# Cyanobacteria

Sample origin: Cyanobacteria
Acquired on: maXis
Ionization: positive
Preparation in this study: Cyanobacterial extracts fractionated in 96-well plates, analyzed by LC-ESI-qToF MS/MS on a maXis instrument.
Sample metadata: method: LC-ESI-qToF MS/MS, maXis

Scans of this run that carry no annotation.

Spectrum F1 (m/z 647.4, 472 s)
INTENSE [> 30 %] | 647.4
FAINT [≤ 10 %] | 515.9 447.9 647.7 578.9 614.4 365.2 367.1 645.9 178.1 430.9 644.4 309.9 645.5 118.1 442.9 643.4 432.9

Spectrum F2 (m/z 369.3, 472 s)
INTENSE [> 30 %] | 369.3 369.3
FAINT [≤ 10 %] | 367.2 284.0 366.3 270.3 336.2 235.2 367.3 98.1 151.1 188.1 184.9 326.1 369.2 315.3

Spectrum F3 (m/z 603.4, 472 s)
INTENSE [> 30 %] | 603.4
FAINT [≤ 10 %] | 227.0 107.0 603.2 159.0 603.5 234.5 601.5 581.9 599.9 452.4 465.9 532.8 401.9 315.1 411.8 498.9 523.5

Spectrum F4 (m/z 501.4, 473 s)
INTENSE [> 30 %] | 501.4 227.0
MODERATE [10–30 %] | 362.9
FAINT [≤ 10 %] | 228.0 494.6 501.5 496.6 499.4 271.3 210.1 322.9 495.6 501.3 195.0 159.0 232.1 93.1 476.4

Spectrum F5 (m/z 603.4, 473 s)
INTENSE [> 30 %] | 603.4
MODERATE [10–30 %] | 227.0
FAINT [≤ 10 %] | 216.9 333.9 455.3 399.9 603.5 603.6 362.9 515.4 277.2 603.2 430.9 601.3 557.3 599.9 600.4 601.5

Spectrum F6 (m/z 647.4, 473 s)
INTENSE [> 30 %] | 647.4
MODERATE [10–30 %] | 362.9
FAINT [≤ 10 %] | 227.0 619.4 603.4 118.1 273.2 228.0 218.9 643.9 647.2 230.9 320.9 113.1 269.9 371.2 307.9 562.9

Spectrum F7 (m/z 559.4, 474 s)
INTENSE [> 30 %] | 559.4
FAINT [≤ 10 %] | 555.9 514.4 533.3 484.4 476.0 556.5 559.2 352.9 544.5 476.4 559.3 557.4 488.8 557.3 557.6 559.5 227.0

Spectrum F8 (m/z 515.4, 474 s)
INTENSE [> 30 %] | 515.4
MODERATE [10–30 %] | 474.5
FAINT [≤ 10 %] | 395.7 264.1 429.0 356.2 129.0 181.0 133.0 513.4 226.9 296.3 445.8 512.8 381.9 497.5 511.8

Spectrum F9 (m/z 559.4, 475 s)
INTENSE [> 30 %] | 559.4
FAINT [≤ 10 %] | 159.0 555.8 556.3 559.5 227.0 526.4 522.6 228.2 188.1 559.0 129.6 556.9 557.3 489.2 557.4 494.2 517.9

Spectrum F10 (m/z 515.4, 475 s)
INTENSE [> 30 %] | 515.4
MODERATE [10–30 %] | 227.0
FAINT [≤ 10 %] | 431.8 459.3 293.6 462.9 491.4 404.3 511.8 513.3 513.6 515.3 515.5 243.9 295.9 242.9 474.5

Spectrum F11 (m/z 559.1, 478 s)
INTENSE [> 30 %] | 559.4 559.1
FAINT [≤ 10 %] | 559.5 518.8 362.9 555.3 526.4 557.4 559.3 226.9 541.4 349.2 502.9 527.3 556.4 398.8 490.3 506.6

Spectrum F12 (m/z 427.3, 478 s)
INTENSE [> 30 %] | 427.3 226.9
MODERATE [10–30 %] | 424.3 424.8 174.1 159.0 418.4
FAINT [≤ 10 %] | 169.5 425.3 424.4 427.4 358.2 203.9 230.6 362.9 381.3 217.0 391.3

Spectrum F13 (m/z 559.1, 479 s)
INTENSE [> 30 %] | 559.1 559.4
FAINT [≤ 10 %] | 556.8 559.5 448.3 352.9 559.2 270.5 430.9 343.2 557.4 254.9 159.0 289.9 263.1 135.0 285.0 368.4

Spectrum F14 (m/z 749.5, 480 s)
INTENSE [> 30 %] | 749.5
MODERATE [10–30 %] | 717.5 495.6
FAINT [≤ 10 %] | 270.9 716.5 745.5 747.5 320.9 747.8 256.0 456.8 703.5 745.8 746.9 307.1 324.9 430.9 530.8

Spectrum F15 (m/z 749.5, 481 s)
INTENSE [> 30 %] | 749.5
MODERATE [10–30 %] | 159.0 228.0 371.2 119.0 456.8 746.8
FAINT [≤ 10 %] | 519.3 433.3 176.0 98.1 494.6 586.5 242.9 680.4 403.2 450.5 489.2

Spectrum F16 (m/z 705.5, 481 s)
INTENSE [> 30 %] | 705.5 227.0 430.9
MODERATE [10–30 %] | 362.9 159.0 702.9 431.9 673.4 469.3
FAINT [≤ 10 %] | 634.9 498.9 228.0 467.0 294.9 228.0 672.4 305.2 498.9

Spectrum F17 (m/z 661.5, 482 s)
INTENSE [> 30 %] | 661.5
MODERATE [10–30 %] | 628.4
FAINT [≤ 10 %] | 285.3 456.8 515.0 629.4 661.8 159.0 374.2 252.9 362.9 411.1 583.9 208.1 608.0 489.3 615.4 184.9

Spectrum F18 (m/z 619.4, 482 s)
INTENSE [> 30 %] | 617.4
MODERATE [10–30 %] | 619.4 585.9 584.9 617.3
FAINT [≤ 10 %] | 585.4 584.9 146.1 264.9 600.0 483.8 615.6 619.6 257.0 368.8 437.8 221.2 584.4

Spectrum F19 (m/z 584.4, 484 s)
INTENSE [> 30 %] | 584.4
MODERATE [10–30 %] | 548.4 582.4 519.1 227.0 292.1
FAINT [≤ 10 %] | 177.1 254.1 117.4 449.2 144.1 159.0 325.3 372.8 210.1 379.2 516.9 574.9

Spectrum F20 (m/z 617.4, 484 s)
INTENSE [> 30 %] | 617.4
MODERATE [10–30 %] | 584.9 584.4 614.4
FAINT [≤ 10 %] | 614.9 585.4 613.9 617.3 301.2 342.9 615.5 365.2 598.6 477.2 547.4 614.4 615.9 447.9

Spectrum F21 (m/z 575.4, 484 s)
INTENSE [> 30 %] | 573.4
MODERATE [10–30 %] | 575.4 227.0
FAINT [≤ 10 %] | 437.2 275.1 540.9 531.2 572.9 490.8 369.2 573.6 301.9 443.2 184.9 438.2 572.6 301.2 474.5

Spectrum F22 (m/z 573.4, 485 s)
INTENSE [> 30 %] | 573.4
FAINT [≤ 10 %] | 540.4 541.4 227.0 570.4 302.2 570.4 540.8 301.2 541.8 306.3 307.2 403.8 474.5 437.2 466.3 508.6 528.4

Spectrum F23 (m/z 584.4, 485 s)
INTENSE [> 30 %] | 584.4
MODERATE [10–30 %] | 555.6 489.3 379.9
FAINT [≤ 10 %] | 227.0 517.1 582.9 327.2 434.9 584.3 543.7 547.4 547.9 230.0 548.3 582.6 447.0 553.4

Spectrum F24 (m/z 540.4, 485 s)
INTENSE [> 30 %] | 540.4
MODERATE [10–30 %] | 538.4
FAINT [≤ 10 %] | 538.4 135.0 336.9 323.3 501.0 510.6 339.0 529.9 530.4 537.6 252.9 498.8 537.3 400.8 392.2 503.3

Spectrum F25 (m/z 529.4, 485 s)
INTENSE [> 30 %] | 529.4
MODERATE [10–30 %] | 226.9 526.8 496.3
FAINT [≤ 10 %] | 496.8 525.8 421.0 497.3 514.4 263.1 430.9 527.6 529.3 264.1 527.3 526.8 287.1 527.8

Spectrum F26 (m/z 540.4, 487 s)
INTENSE [> 30 %] | 540.4
MODERATE [10–30 %] | 227.0 529.9
FAINT [≤ 10 %] | 538.6 201.1 469.8 472.9 218.9 529.4 282.3 368.8 538.4 184.9 306.9 517.3 537.3 537.5 503.3

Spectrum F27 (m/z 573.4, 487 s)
INTENSE [> 30 %] | 573.4
MODERATE [10–30 %] | 540.3 573.5 302.2 540.9
FAINT [≤ 10 %] | 437.2 543.4 440.2 226.9 415.3 571.4 431.3 301.2 573.2 573.3 162.9 352.8 570.4

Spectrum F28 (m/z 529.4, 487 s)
INTENSE [> 30 %] | 529.4
MODERATE [10–30 %] | 227.0 496.3 526.3
FAINT [≤ 10 %] | 497.3 453.5 496.8 527.5 527.8 171.1 216.9 362.9 501.4 454.2 497.8 460.3 499.3 527.4

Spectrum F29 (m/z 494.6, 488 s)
INTENSE [> 30 %] | 494.6
FAINT [≤ 10 %] | 227.0 457.1 455.1 456.1 159.0 322.2 362.9 270.3 242.3 319.1 457.6 377.0 144.1 479.3 372.1 156.1 172.1

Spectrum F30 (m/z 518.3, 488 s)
INTENSE [> 30 %] | 518.3 515.4 516.4
FAINT [≤ 10 %] | 388.9 435.2 485.8 518.3 219.9 379.9 451.3 200.0 515.9 381.3 448.2 515.1 518.5 381.3 466.1

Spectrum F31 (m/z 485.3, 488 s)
INTENSE [> 30 %] | 485.3
MODERATE [10–30 %] | 482.8 441.1
FAINT [≤ 10 %] | 318.4 297.3 443.1 481.2 483.4 232.1 296.3 482.8 483.8 156.1 325.9 485.0 264.9 485.3 442.1

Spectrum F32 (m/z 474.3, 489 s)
INTENSE [> 30 %] | 474.3 471.4
MODERATE [10–30 %] | 471.1 472.4 474.5 472.1 472.5
FAINT [≤ 10 %] | 474.4 425.3 409.0 435.0 210.1 282.3 201.0 288.0 351.2 463.3 474.1

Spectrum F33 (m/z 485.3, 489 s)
INTENSE [> 30 %] | 485.3
FAINT [≤ 10 %] | 216.9 485.3 363.1 215.2 374.2 453.3 452.3 441.1 485.2 483.5 252.9 483.3 481.7 189.1 482.6 485.1 482.8

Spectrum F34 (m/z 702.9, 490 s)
INTENSE [> 30 %] | 227.0 430.9 362.9
MODERATE [10–30 %] | 159.0 498.9 431.9 567.9 363.9 177.1
FAINT [≤ 10 %] | 301.2 202.9 146.1 645.5 457.3 461.2 519.0 700.5 228.0

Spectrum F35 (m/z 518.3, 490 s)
INTENSE [> 30 %] | 518.3 515.4 516.4
MODERATE [10–30 %] | 243.9 226.9 479.3 518.3 516.3 320.9 480.3 482.3 316.2 270.3 362.9 159.0 184.9 382.3
FAINT [≤ 10 %] | 242.9

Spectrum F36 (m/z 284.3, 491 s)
INTENSE [> 30 %] | 284.3
FAINT [≤ 10 %] | 102.1 268.3 282.3 175.6 103.5 284.2 251.2 180.2 97.1 212.9 102.1 147.1 266.3 112.1 142.1 243.9 83.1

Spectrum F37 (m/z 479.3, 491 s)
INTENSE [> 30 %] | 479.3
MODERATE [10–30 %] | 439.1
FAINT [≤ 10 %] | 441.1 116.1 479.3 476.6 476.8 476.4 122.1 184.9 442.1 476.3 70.7 236.2 479.2 162.2 175.1 227.0

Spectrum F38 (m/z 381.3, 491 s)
INTENSE [> 30 %] | 381.3
MODERATE [10–30 %] | 378.3
FAINT [≤ 10 %] | 109.1 379.4 301.2 277.1 318.2 365.3 379.3 319.2 127.1 257.8 315.2 243.9 353.9 239.2 159.0

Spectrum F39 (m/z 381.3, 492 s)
INTENSE [> 30 %] | 381.3
FAINT [≤ 10 %] | 381.2 159.0 111.8 180.7 109.1 146.2 333.8 255.3 126.1 172.1 254.3 146.1 227.0 365.3 378.4

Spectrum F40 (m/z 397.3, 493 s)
INTENSE [> 30 %] | 397.3
FAINT [≤ 10 %] | 362.3 395.2 198.9 331.3 266.2 381.4 259.0 120.5 147.1 383.4 267.2 395.4

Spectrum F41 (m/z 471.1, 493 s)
INTENSE [> 30 %] | 471.1 172.1 471.4
MODERATE [10–30 %] | 471.3 471.3 469.3
FAINT [≤ 10 %] | 116.1 467.8 427.3 468.3 66.4 146.6 284.8 344.8 201.0 424.5 337.9 94.4

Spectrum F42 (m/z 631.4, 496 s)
INTENSE [> 30 %] | 631.4 227.0 430.9 362.9
MODERATE [10–30 %] | 159.0 498.9 628.4 294.9 629.7
FAINT [≤ 10 %] | 282.8 242.9 461.3 567.9 629.4 214.6 629.6 299.1 466.5

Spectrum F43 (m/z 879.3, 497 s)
INTENSE [> 30 %] | 471.1 473.1
MODERATE [10–30 %] | 472.1 172.1 227.0 474.1
FAINT [≤ 10 %] | 475.1 116.1 286.0 269.0 476.1 159.0 288.0 430.9 128.1 173.1 472.4

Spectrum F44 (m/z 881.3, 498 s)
INTENSE [> 30 %] | 471.1 473.1
MODERATE [10–30 %] | 172.1 472.1 475.1 474.1 226.9
FAINT [≤ 10 %] | 608.9 159.0 268.0 252.9 362.9 422.7 471.2 646.8 173.1 232.4 200.9

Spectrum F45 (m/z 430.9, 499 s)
INTENSE [> 30 %] | 227.0
MODERATE [10–30 %] | 159.0 362.9
FAINT [≤ 10 %] | 431.3 431.2 227.1 294.9 184.9 228.0 429.2 210.1 428.3 182.6 152.8 297.0 252.9 315.9 417.9

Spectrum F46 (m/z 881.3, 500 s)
INTENSE [> 30 %] | 471.1 473.1 472.1
MODERATE [10–30 %] | 227.0 430.9 474.1 404.9 702.9 881.6 475.1
FAINT [≤ 10 %] | 858.9 473.0 498.9 677.2 664.7 268.0 228.0 471.0

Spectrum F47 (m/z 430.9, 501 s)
INTENSE [> 30 %] | 227.0
MODERATE [10–30 %] | 159.0 362.9 294.9 429.3 431.3 228.0
FAINT [≤ 10 %] | 431.2 430.8 320.9 252.9 430.9 294.4 360.9 351.2 428.3 189.0 57.1

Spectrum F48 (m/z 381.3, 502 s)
INTENSE [> 30 %] | 381.3
MODERATE [10–30 %] | 227.0
FAINT [≤ 10 %] | 80.6 378.4 381.4 176.0 326.4 248.1 379.4 337.9 381.4 381.1 258.3 246.8 324.4 108.0 242.9 315.2

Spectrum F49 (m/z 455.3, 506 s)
INTENSE [> 30 %] | 455.3
MODERATE [10–30 %] | 452.5 452.8 262.4
FAINT [≤ 10 %] | 452.3 185.0 425.8 337.1 100.0 187.1 224.9 226.9 387.1 453.2 252.9 453.4 413.2 452.3

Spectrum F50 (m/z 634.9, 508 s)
INTENSE [> 30 %] | 227.0 362.9 430.9 159.0
MODERATE [10–30 %] | 294.9 159.0 363.0 320.9 499.0 613.8
FAINT [≤ 10 %] | 566.9 633.1 282.3 83.9 229.0 296.9 363.9 479.3

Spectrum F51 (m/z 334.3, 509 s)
INTENSE [> 30 %] | 334.3
MODERATE [10–30 %] | 332.3 332.2
FAINT [≤ 10 %] | 287.0 313.7 334.2 138.1 205.1 223.0 200.9 290.0 332.8 308.9 334.5

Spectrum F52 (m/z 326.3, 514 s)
INTENSE [> 30 %] | 326.3 256.3
MODERATE [10–30 %] | 159.0
FAINT [≤ 10 %] | 134.7 63.7 258.3 261.0 284.3 295.3 180.2 326.3 152.1 309.3 324.2 174.9 190.9 324.3 294.3

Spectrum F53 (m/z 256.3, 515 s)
INTENSE [> 30 %] | 256.3
MODERATE [10–30 %] | 256.3
FAINT [≤ 10 %] | 254.1 135.1 255.9 238.3 144.0 205.1 177.1 195.1 132.0 254.2

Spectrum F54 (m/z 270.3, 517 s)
INTENSE [> 30 %] | 270.3
MODERATE [10–30 %] | 270.3
FAINT [≤ 10 %] | 253.3 252.3 125.1 253.2 160.0 254.3 157.5

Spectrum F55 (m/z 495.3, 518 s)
INTENSE [> 30 %] | 495.3
FAINT [≤ 10 %] | 495.6 227.0 159.0 242.3

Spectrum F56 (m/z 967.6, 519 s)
INTENSE [> 30 %] | 495.3 496.3
MODERATE [10–30 %] | 494.6 967.6 495.6
FAINT [≤ 10 %] | 227.0 497.3 159.0 352.8 362.9 216.9 824.8 354.9 293.0 491.2 583.9 446.6 496.0

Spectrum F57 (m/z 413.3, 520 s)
INTENSE [> 30 %] | 413.3
MODERATE [10–30 %] | 301.1
FAINT [≤ 10 %] | 410.5 302.1 411.3 371.2 411.2 125.6 171.0 141.0 159.0 372.2 128.6 261.2 273.5 346.9 309.6 301.2

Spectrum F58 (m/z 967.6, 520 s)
INTENSE [> 30 %] | 495.3 494.6 496.3 226.9 495.6
MODERATE [10–30 %] | 159.0 967.6 497.3 396.9 696.7
FAINT [≤ 10 %] | 495.7 214.1 761.0 919.9 294.9 353.1 438.8 496.6

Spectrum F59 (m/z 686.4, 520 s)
INTENSE [> 30 %] | 686.4
MODERATE [10–30 %] | 227.0 420.9
FAINT [≤ 10 %] | 684.0 684.9 393.2 430.9 515.8 296.0 297.1 491.4 159.0 362.9 532.3 686.6 338.3 413.2 683.1

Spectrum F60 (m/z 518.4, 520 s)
INTENSE [> 30 %] | 361.2 473.3 227.0 381.3 305.1 518.4 148.1 306.1 471.3 184.9 332.0 516.4 373.2 395.2 515.4 216.9 259.0 362.2

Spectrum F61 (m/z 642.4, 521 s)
INTENSE [> 30 %] | 642.4
MODERATE [10–30 %] | 639.4 242.9
FAINT [≤ 10 %] | 226.9 639.9 362.9 358.3 507.1 287.0 255.1 515.4 505.8 576.9 640.4 378.9 487.8 377.2 582.6

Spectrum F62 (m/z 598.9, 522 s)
INTENSE [> 30 %] | 598.9 227.0
MODERATE [10–30 %] | 492.5 294.9
FAINT [≤ 10 %] | 362.9 228.0 572.2 599.1 159.0 596.9 596.4 430.9 463.2 595.9 306.2 284.8 563.4 295.9

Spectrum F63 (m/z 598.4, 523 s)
INTENSE [> 30 %] | 598.4
MODERATE [10–30 %] | 596.4
FAINT [≤ 10 %] | 226.9 362.9 430.9 596.6 254.3 159.0 331.1 159.0 228.0 492.5 329.2 346.8 598.6 340.4 284.8 232.1

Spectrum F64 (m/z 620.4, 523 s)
INTENSE [> 30 %] | 620.4
MODERATE [10–30 %] | 320.3
FAINT [≤ 10 %] | 227.0 321.3 146.1 618.4 620.3 510.1 285.1 159.0 620.6 161.0 184.9 211.0 609.9 433.4 554.4 148.1

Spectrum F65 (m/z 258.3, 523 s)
INTENSE [> 30 %] | 258.3
MODERATE [10–30 %] | 256.3 256.3 189.0 237.3 107.3
FAINT [≤ 10 %] | 116.1 241.3 243.0 108.0

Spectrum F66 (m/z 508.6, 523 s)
INTENSE [> 30 %] | 508.6
MODERATE [10–30 %] | 439.2 414.8
FAINT [≤ 10 %] | 506.6 218.9 508.3 221.3 214.1 284.3 270.3 282.3 209.1 252.9 190.9 441.3 248.1 256.3 298.3

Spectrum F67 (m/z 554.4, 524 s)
INTENSE [> 30 %] | 554.4
FAINT [≤ 10 %] | 551.6 554.6 554.3 552.6 420.9 216.9 552.6 439.0 494.3 543.4 551.4 552.9 554.7 481.5 320.3 554.0 254.3

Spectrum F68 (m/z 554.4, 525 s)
INTENSE [> 30 %] | 554.4
FAINT [≤ 10 %] | 227.0 352.9 159.0 551.6 216.9 420.9 552.4 554.6 552.6 254.1 554.7 353.0 544.4 551.4 518.8 551.3 426.7

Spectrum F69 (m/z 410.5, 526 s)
INTENSE [> 30 %] | 410.5
MODERATE [10–30 %] | 408.5 390.3 242.9
FAINT [≤ 10 %] | 372.2 385.2 371.2 388.3 138.7 343.1 227.0 280.2 371.2

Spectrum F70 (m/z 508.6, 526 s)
INTENSE [> 30 %] | 508.6
MODERATE [10–30 %] | 439.1 226.9 373.2 210.6 492.2 256.3
FAINT [≤ 10 %] | 279.1 184.9 232.6 371.2 228.2 500.4 385.2 451.8 210.1 370.9 502.9

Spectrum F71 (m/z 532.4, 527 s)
INTENSE [> 30 %] | 532.4
MODERATE [10–30 %] | 495.3
FAINT [≤ 10 %] | 529.4 226.9 362.9 530.5 532.7 451.4 529.9 529.4 363.9 522.9 270.9 530.4 395.2 498.9 159.0 389.3

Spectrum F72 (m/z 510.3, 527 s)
INTENSE [> 30 %] | 510.3 508.6
FAINT [≤ 10 %] | 499.9 507.9 510.6 270.3 473.1 507.8 283.3 254.1 510.0 227.0 144.1 453.8 181.2 510.5 301.2 159.0

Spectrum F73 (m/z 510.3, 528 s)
INTENSE [> 30 %] | 508.6 510.3
MODERATE [10–30 %] | 510.6
FAINT [≤ 10 %] | 473.1 507.3 508.4 227.0 510.4 377.0 471.1 336.8 256.3 448.7 499.3 308.9 492.6 268.3 347.8

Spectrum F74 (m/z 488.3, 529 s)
INTENSE [> 30 %] | 488.3
FAINT [≤ 10 %] | 219.2 144.1 486.5 485.3 474.3 210.6 216.9 417.3 352.2 210.1 352.9 422.9 182.2 159.0 220.2 486.4 488.5
